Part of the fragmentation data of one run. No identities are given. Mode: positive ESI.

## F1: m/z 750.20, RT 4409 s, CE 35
strong (>30%): 714.26 731.48
medium (5-30%): 230.84 265.01 274.97 276.98 290.08 336.23 353.27 355.06 424.58 442.15 452.19 476.39 499.37 509.62 540.57 569.42 573.14 623.42 624.12 632.21 651.94 681.11 695.22 715.44 732.57 740.93

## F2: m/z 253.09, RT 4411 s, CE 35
strong (>30%): 150.93 151.91 253.11
medium (5-30%): 128.96 129.96 198.07 226.05 238.99 240.14
weak (<5%): 102.77 104.05 170.10

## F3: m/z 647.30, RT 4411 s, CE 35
strong (>30%): 275.29 293.22 337.17 467.14 629.21
medium (5-30%): 349.19 393.41 394.18 395.03 413.17 437.22 449.36 455.13 601.06 611.21 628.19
weak (<5%): 239.05 277.08 421.19 473.16 521.12 602.85

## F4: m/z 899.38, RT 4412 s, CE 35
strong (>30%): 253.01 570.58 641.22 880.89 881.71
medium (5-30%): 264.36 437.39 538.90 564.11 569.47 590.33 626.26 647.19 655.23 677.21 678.29 701.38 707.46 738.42 741.51 755.51 781.46 807.62 827.78 834.96 862.16 863.31 867.25

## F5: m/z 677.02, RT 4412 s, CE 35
strong (>30%): 287.30 334.07 349.21 365.53 367.18 382.91 425.27 441.26 444.45 476.27 477.26 481.75 489.40 504.37 540.80 544.63 551.04 552.13 592.49 603.26 618.01 624.41 641.22 658.43 659.38
medium (5-30%): 251.35 529.04 545.42

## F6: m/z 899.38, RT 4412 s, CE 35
strong (>30%): 439.96 445.06 528.19 605.49 658.32 727.42 763.40 789.42 841.61 882.58 883.46
medium (5-30%): 252.95 293.42 383.27 435.12 455.21 466.57 508.18 698.40 713.63 715.48 729.77 753.93 771.38 773.46 826.45 856.90 881.02

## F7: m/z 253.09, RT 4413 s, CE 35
strong (>30%): 150.88 151.93 239.13
medium (5-30%): 128.89 129.97 167.98 226.15 253.14
weak (<5%): 102.82 152.92 166.14 184.08 197.96 211.00

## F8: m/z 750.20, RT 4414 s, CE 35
strong (>30%): 731.33 732.24
medium (5-30%): 223.41 301.06 337.32 407.49 421.37 424.25 442.19 455.45 460.20 468.41 497.16 504.04 518.25 527.15 534.03 539.62 576.26 620.39 634.54 644.45 646.33 659.22 704.19 714.13 716.11 726.97

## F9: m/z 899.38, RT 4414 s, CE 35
strong (>30%): 543.15 568.48 700.54 706.63 738.55 757.41 763.51 863.76
medium (5-30%): 366.45 396.64 419.37 464.78 492.34 509.34 560.30 603.23 605.46 626.00 687.34 708.36 710.96 714.30 746.17 764.26 807.99 849.76 868.64 881.30

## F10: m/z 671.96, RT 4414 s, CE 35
strong (>30%): 509.22 625.38 626.24 635.60 653.31 654.30
medium (5-30%): 257.11 333.26 335.22 347.30 349.36 365.29 367.23 377.22 401.30 419.04 445.08 478.40 479.13 487.16 497.32 516.31 531.22 537.18 539.80 586.64 623.24 662.53

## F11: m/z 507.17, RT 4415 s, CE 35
strong (>30%): 194.89 253.02 254.20 255.17 489.22
medium (5-30%): 251.09 279.01 315.14 327.06 333.22 335.30 341.24 350.23 382.98 393.19 396.15 405.14 421.15 433.15 448.41 449.45 461.29 465.98 473.22 482.67 488.05 498.14 498.75

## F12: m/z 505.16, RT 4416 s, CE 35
strong (>30%): 253.05 363.23 469.26 487.33
medium (5-30%): 184.89 228.05 255.14 259.30 263.47 277.38 284.94 297.07 309.08 310.23 313.08 331.30 354.64 357.31 365.35 371.56 404.97 407.32 412.77 421.10 438.15 471.57 472.36 488.43

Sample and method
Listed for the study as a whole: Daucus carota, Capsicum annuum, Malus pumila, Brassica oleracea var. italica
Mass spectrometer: LTQ-FT (Thermo Fisher Scientific)
Run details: organism: Solanum melongena; isolate: KDRI2022_SE62_KP006; tissue: fruit
Data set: LC-MS analysis of 15 vegetables and fruits
